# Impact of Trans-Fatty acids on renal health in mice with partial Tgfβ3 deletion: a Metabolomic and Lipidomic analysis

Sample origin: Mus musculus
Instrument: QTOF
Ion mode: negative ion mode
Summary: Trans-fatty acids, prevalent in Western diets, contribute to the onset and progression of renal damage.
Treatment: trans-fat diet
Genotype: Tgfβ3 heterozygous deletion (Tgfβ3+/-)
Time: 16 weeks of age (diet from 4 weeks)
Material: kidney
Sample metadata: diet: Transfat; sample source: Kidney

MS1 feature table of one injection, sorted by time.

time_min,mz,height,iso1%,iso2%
0.30,255.942,1.2e3,-,-
0.38,253.920,1.5e3,-,-
0.48,186.935,9.2e2,-,-
0.60,94.917,2.1e3,-,-
0.60,176.950,1.8e3,-,-
0.60,138.907,1.8e3,-,-
0.61,88.970,3.7e3,-,-
0.61,263.866,3.6e3,-,-
0.61,136.910,3.5e3,-,-
0.61,130.888,3.2e3,-,-
0.61,204.980,2.7e3,-,-
0.61,144.944,2.7e3,-,-
0.61,306.908,2.7e3,-,-
0.61,303.912,2.6e3,-,-
0.61,288.936,2.3e3,-,-
0.61,90.905,2.2e3,-,-
0.61,70.999,1.9e3,-,-
0.61,455.791,1.8e3,-,-
0.61,172.867,1.8e3,-,-
0.61,275.905,1.8e3,-,-
0.61,215.866,1.7e3,-,-
0.61,305.861,1.7e3,-,-
0.61,521.773,1.5e3,-,-
0.61,150.915,1.4e3,-,-
0.61,421.838,1.3e3,-,-
0.61,292.981,1.1e3,-,-
0.61,92.902,9.6e2,-,-
0.61,350.860,9.5e2,-,-
0.61,132.941,9.3e2,-,-
0.63,160.988,3.6e3,-,-
0.63,295.994,2.9e3,-,-
0.63,117.000,2.8e3,-,-
0.63,104.929,2.6e3,-,-
0.63,340.985,2.3e3,-,-
0.63,413.004,2.2e3,-,-
0.63,188.933,2.1e3,-,-
0.63,57.962,1.8e3,-,-
0.63,57.951,1.4e3,-,-
0.63,369.012,1.4e3,-,-
0.63,296.992,1.2e3,-,-
0.63,99.945,1.2e3,-,-
0.63,322.888,1.2e3,-,-
0.63,131.951,9.4e2,-,-
0.63,395.982,9.4e2,-,-
0.63,371.008,9.0e2,-,-
0.65,226.966,3.0e3,-,-
0.65,443.830,2.0e3,-,-
0.65,294.955,1.5e3,-,-
0.65,117.936,1.2e3,-,-
0.65,487.022,9.4e2,-,-
0.66,181.977,1.3e3,-,-
0.70,394.054,3.3e3,-,-
0.70,275.107,2.3e3,-,-
0.71,150.041,3.6e3,-,-
0.71,204.004,3.4e3,-,-
0.71,260.998,2.8e3,-,-
0.71,369.098,2.6e3,-,-
0.71,190.943,2.0e3,-,-
0.71,321.130,1.9e3,-,-
0.71,116.034,1.9e3,-,-
0.71,260.125,1.3e3,-,-
0.71,343.002,1.1e3,-,-
0.73,94.980,3.1e3,-,-
0.73,327.029,2.8e3,-,-
0.73,79.957,2.7e3,-,-
0.73,95.013,2.5e3,-,-
0.73,377.018,2.3e3,-,-
0.73,129.018,1.9e3,-,-
0.73,239.017,1.6e3,-,-
0.73,395.003,1.5e3,-,-
0.73,317.898,1.4e3,-,-
0.75,336.060,3.7e3,-,-
0.75,523.041,3.5e3,-,-
0.75,544.080,3.3e3,-,-
0.75,294.038,3.2e3,-,-
0.75,506.124,3.1e3,-,-
0.75,484.041,3.1e3,-,-
0.75,411.107,2.9e3,-,-
0.75,131.035,2.9e3,-,-
0.75,85.029,2.9e3,-,-
0.75,439.068,2.8e3,-,-
0.75,103.003,2.7e3,-,-
0.75,653.122,2.6e3,-,-
0.75,455.042,2.4e3,-,-
0.75,691.078,2.4e3,-,-
0.75,560.150,2.3e3,-,-
0.75,324.093,2.0e3,-,-
0.75,602.038,1.7e3,-,-
0.75,500.015,1.6e3,-,-
0.75,153.029,1.4e3,-,-
0.75,522.911,1.0e3,-,-
0.76,110.898,3.0e3,-,-
0.76,279.088,2.7e3,-,-
0.76,471.151,2.6e3,-,-
0.76,638.212,2.5e3,57,-
0.76,217.052,2.4e3,-,-
0.76,524.177,2.2e3,-,-
0.76,144.871,2.1e3,-,-
0.76,763.227,2.1e3,-,-
0.76,375.131,2.0e3,-,-
0.76,315.096,1.9e3,-,-
0.76,307.084,1.8e3,-,-
0.76,404.191,1.8e3,-,-
0.76,742.187,1.7e3,-,-
0.76,153.868,1.4e3,-,-
0.76,332.994,1.4e3,-,-
0.76,189.055,1.1e3,-,-
0.76,217.117,1.1e3,-,-
0.76,372.107,9.4e2,-,-
0.78,650.139,3.8e3,43,40
0.78,403.149,3.8e3,-,-
0.78,436.007,3.7e3,-,-
0.78,242.981,3.4e3,-,-
0.78,181.838,3.1e3,-,-
0.78,146.983,2.8e3,-,-
0.78,594.147,2.3e3,-,-
0.78,223.847,2.2e3,-,-
0.78,385.138,2.2e3,-,-
0.78,156.892,2.1e3,-,-
0.78,551.174,2.1e3,-,-
0.78,410.100,2.0e3,-,-
0.78,205.839,2.0e3,-,-
0.78,207.836,1.9e3,-,-
0.78,335.070,1.9e3,-,-
0.78,434.003,1.7e3,-,-
0.78,655.155,1.5e3,-,-
0.78,277.859,1.4e3,-,-
0.78,150.905,1.3e3,-,-
0.78,484.937,1.1e3,-,-
0.78,281.923,9.6e2,-,-
0.78,584.055,9.6e2,-,-
0.78,191.860,9.4e2,-,-
0.80,288.876,3.7e3,-,-
0.80,344.112,3.6e3,-,-
0.80,274.916,3.6e3,-,-
0.80,290.873,3.4e3,-,-
0.80,168.872,3.3e3,-,-
0.80,243.899,2.9e3,-,-
0.80,148.908,2.7e3,-,-
0.80,389.133,2.7e3,-,-
0.80,183.879,2.3e3,-,-
0.80,225.018,2.2e3,-,-
0.80,189.868,2.1e3,-,-
0.80,397.904,2.1e3,-,-
0.80,258.954,1.9e3,-,-
0.80,159.843,1.8e3,-,-
0.80,217.884,1.8e3,-,-
0.80,198.886,1.7e3,-,-
0.80,409.008,1.7e3,-,-
0.80,399.901,1.6e3,-,-
0.80,634.117,1.6e3,-,-
0.80,393.032,1.6e3,-,-
0.80,151.896,1.5e3,-,-
0.80,158.083,1.5e3,-,-
0.80,338.109,1.4e3,-,-
0.80,145.862,1.4e3,-,-
0.80,605.092,1.3e3,-,-
0.80,699.227,1.3e3,-,-
0.80,261.003,1.1e3,-,-
0.80,516.059,1.1e3,-,-
0.80,570.173,1.1e3,-,-
0.80,148.981,9.3e2,-,-
0.81,289.906,3.4e3,-,-
0.81,376.066,3.0e3,-,-
0.81,125.097,2.9e3,-,-
0.81,305.919,2.9e3,-,-
0.81,114.025,2.8e3,-,-
0.81,128.877,2.6e3,-,-
0.81,660.168,2.5e3,56,-
0.81,367.925,2.3e3,-,-
0.81,291.902,2.3e3,-,-
0.81,172.098,2.1e3,-,-
0.81,297.036,1.8e3,-,-
0.81,497.024,1.7e3,-,-
0.81,167.874,1.6e3,-,-
0.81,118.899,1.6e3,-,-
0.81,361.929,1.6e3,-,-
0.81,173.081,1.2e3,-,-
0.81,217.930,1.2e3,-,-
0.81,481.207,9.8e2,-,-
0.81,613.201,9.5e2,-,-
0.81,327.966,9.4e2,-,-
0.81,236.021,9.3e2,-,-
0.83,178.920,3.5e3,-,-
0.83,680.957,3.4e3,-,-
0.83,201.113,2.5e3,-,-
0.83,362.935,2.1e3,-,-
0.83,171.102,1.8e3,-,-
0.83,276.973,1.4e3,-,-
0.83,225.054,1.3e3,-,-
0.83,144.991,1.3e3,-,-
0.83,403.980,1.2e3,-,-
0.83,385.051,1.1e3,-,-
0.83,511.973,1.1e3,-,-
0.83,279.120,1.1e3,-,-
0.83,171.946,1.0e3,-,-
0.83,437.947,1.0e3,-,-
0.85,744.953,3.9e3,-,-
0.85,559.204,3.8e3,-,-
0.85,333.075,3.0e3,-,-
0.85,134.865,3.0e3,-,-
0.85,126.936,2.6e3,-,-
0.85,228.988,2.1e3,-,-
0.85,201.039,2.1e3,-,-
0.85,1010.025,1.8e3,-,-
0.85,180.918,1.8e3,-,-
0.85,236.096,1.7e3,-,-
0.85,128.933,1.4e3,-,-
0.85,215.129,1.4e3,-,-
0.85,444.031,1.3e3,-,-
0.85,213.016,1.3e3,-,-
0.85,1008.011,1.0e3,-,-
0.85,319.095,9.0e2,-,-
0.86,197.061,3.5e3,-,-
0.86,382.000,2.8e3,34,-
0.86,132.868,2.4e3,-,-
0.86,157.011,2.2e3,-,-
0.86,341.023,2.0e3,-,-
0.86,514.284,1.9e3,-,-
0.86,241.051,1.5e3,-,-
0.86,253.007,1.5e3,-,-
0.86,353.050,1.4e3,-,-
0.86,341.058,1.3e3,-,-
0.86,172.985,1.3e3,-,-
0.86,283.938,1.2e3,-,-
0.86,210.910,1.2e3,-,-
0.86,87.009,1.0e3,-,-
0.86,208.930,1.0e3,-,-
0.86,196.054,9.7e2,-,-
0.86,731.957,9.7e2,-,-
0.86,428.058,9.6e2,-,-
0.86,478.002,9.3e2,-,-
0.86,245.084,9.1e2,-,-
0.88,401.019,2.5e3,-,-
0.88,329.233,2.3e3,-,-
0.88,268.980,1.5e3,-,-
0.88,165.979,1.4e3,-,-
0.88,372.964,1.4e3,-,-
0.88,311.085,1.4e3,-,-
0.88,402.025,1.3e3,-,-
0.88,136.863,1.2e3,-,-
0.88,269.130,1.2e3,-,-
0.88,386.062,1.1e3,-,-
0.88,643.166,1.1e3,-,-
0.88,281.141,1.1e3,-,-
0.90,128.959,3.0e3,-,-
0.90,144.960,1.7e3,-,-
0.90,227.071,1.5e3,-,-
0.90,342.004,1.5e3,-,-
0.90,260.995,1.5e3,-,-
0.90,327.134,1.5e3,-,-
0.90,209.085,1.2e3,-,-
0.90,263.095,1.1e3,-,-
0.90,219.897,1.1e3,-,-
0.90,374.165,1.1e3,-,-
0.90,356.993,1.0e3,-,-
0.90,331.098,1.0e3,-,-
0.90,147.068,9.9e2,-,-
0.90,269.083,9.4e2,-,-
0.90,473.283,9.2e2,-,-
0.91,340.997,3.2e3,-,-
0.91,288.971,2.3e3,-,-
0.91,218.982,1.9e3,-,-
0.91,260.975,1.8e3,-,-
0.91,267.968,1.6e3,-,-
0.91,217.899,1.6e3,-,-
0.91,303.945,1.5e3,-,-
0.91,254.986,1.4e3,-,-
0.91,467.978,1.4e3,-,-
0.91,370.088,1.4e3,-,-
0.91,227.928,1.3e3,-,-
0.91,242.986,1.1e3,-,-
0.91,218.907,1.1e3,-,-
0.91,337.000,8.7e2,-,-
0.93,136.910,2.5e3,-,-
0.93,465.980,2.1e3,-,-
0.93,236.969,1.6e3,-,-
0.93,180.900,1.2e3,-,-
0.93,466.981,1.2e3,-,-
0.93,391.962,1.1e3,-,-
0.93,629.135,1.1e3,-,-
0.93,153.092,1.1e3,-,-
0.93,274.991,9.8e2,-,-
0.93,444.024,8.6e2,-,-
0.95,188.949,1.1e3,-,-
0.95,292.983,1.0e3,-,-
0.96,229.011,1.5e3,-,-
0.96,371.958,1.0e3,-,-
0.98,108.989,2.1e3,-,-
0.98,152.978,2.0e3,-,-
0.98,403.048,1.7e3,39,-
0.98,186.935,1.2e3,-,-
0.98,255.105,1.2e3,-,-
0.98,255.942,9.1e2,-,-
1.00,235.926,1.8e3,-,-
1.00,303.031,1.8e3,-,-
1.00,295.994,1.5e3,-,-
1.00,150.981,1.5e3,-,-
1.00,94.918,1.1e3,-,-
1.01,293.987,2.0e3,-,-
1.01,381.990,1.9e3,-,-
1.01,322.045,1.9e3,-,-
1.01,460.002,1.6e3,-,-
1.01,160.991,1.5e3,-,-
1.01,534.022,1.1e3,-,-
1.01,1049.935,1.0e3,-,-
1.01,310.986,1.0e3,-,-
1.01,256.934,9.9e2,-,-
1.01,114.949,9.8e2,-,-
1.01,301.035,9.1e2,-,-
1.01,242.944,9.0e2,-,-
1.03,294.994,3.6e3,-,-
1.03,226.998,2.9e3,-,-
1.03,385.982,2.9e3,-,-
1.03,459.203,2.5e3,24,-
1.03,58.959,2.1e3,-,-
1.03,236.105,1.9e3,-,-
1.03,154.992,1.4e3,-,-
1.03,244.973,1.3e3,-,-
1.03,176.980,1.2e3,-,-
1.03,123.004,1.1e3,-,-
1.03,287.223,9.4e2,-,-
1.03,220.148,9.0e2,-,-
1.05,221.155,1.9e3,-,-
1.05,376.951,9.8e2,-,-
1.05,239.127,9.4e2,-,-
1.05,262.859,9.1e2,-,-
1.06,206.988,3.0e3,-,-
1.06,166.995,1.2e3,-,-
1.06,348.096,1.2e3,-,-
1.06,327.181,1.2e3,-,-
1.06,477.067,1.1e3,-,-
1.06,249.979,9.4e2,-,-
1.08,329.959,1.1e3,-,-
1.08,253.920,9.5e2,-,-
1.10,211.018,1.9e3,-,-
1.10,252.161,9.7e2,-,-
1.10,138.981,8.8e2,-,-
1.11,90.905,1.5e3,-,-
1.11,210.911,9.7e2,-,-
1.13,357.090,1.8e3,25,-
1.15,154.975,2.7e3,-,-
1.15,393.114,1.4e3,-,-
1.15,352.860,1.0e3,-,-
1.16,368.088,1.2e3,-,-
1.16,411.105,9.8e2,-,-
1.16,225.005,9.7e2,-,-
1.18,241.181,9.2e2,-,-
1.20,311.223,1.7e3,-,-
1.20,387.287,1.7e3,-,-
1.20,313.238,1.3e3,-,-
1.20,239.904,1.0e3,-,-
1.20,341.181,8.8e2,-,-
1.21,283.138,3.0e3,20,-
1.23,166.920,1.5e3,-,-
1.23,165.913,1.4e3,-,-
1.23,254.177,1.2e3,-,-
1.25,172.961,8.9e2,-,-
1.28,346.056,1.7e3,-,-
1.28,164.928,1.7e3,-,-
1.28,255.909,1.2e3,-,-
1.33,983.992,1.8e3,31,-
1.36,385.223,8.9e2,-,-
1.38,243.028,2.8e3,-,-
1.38,119.947,8.8e2,-,-
1.40,269.213,2.3e3,23,-
1.43,350.126,3.5e3,19,-
1.43,1186.150,3.1e3,40,-
1.43,95.953,1.4e3,-,-
1.45,395.106,9.6e2,-,-
1.46,163.897,1.4e3,-,-
1.50,259.022,1.9e3,-,-
1.55,61.989,1.4e3,-,-
1.55,460.001,1.1e3,-,-
1.55,352.860,8.7e2,-,-
1.56,261.873,8.9e2,-,-
1.58,181.064,1.4e3,-,-
1.58,293.211,1.1e3,-,-
1.60,917.519,1.6e3,66,-
1.60,431.244,9.1e2,-,-
1.61,151.896,2.5e3,-,-
1.61,271.228,1.4e3,-,-
1.61,377.162,1.3e3,-,-
1.61,1230.177,8.6e2,-,-
1.63,248.081,2.7e3,-,-
1.63,485.140,2.2e3,45,-
1.63,323.169,1.7e3,-,-
1.63,394.152,9.6e2,-,-
1.63,164.896,9.4e2,-,-
1.65,492.355,1.4e3,-,-
1.66,221.155,2.3e3,-,-
1.66,152.902,1.9e3,-,-
1.66,255.233,1.4e3,-,-
1.68,279.164,3.2e3,23,-
1.68,664.065,1.6e3,-,-
1.68,250.146,8.8e2,-,-
1.70,421.189,9.9e2,-,-
1.71,277.184,2.3e3,-,-
1.71,669.065,1.2e3,-,-
1.73,184.003,1.3e3,-,-
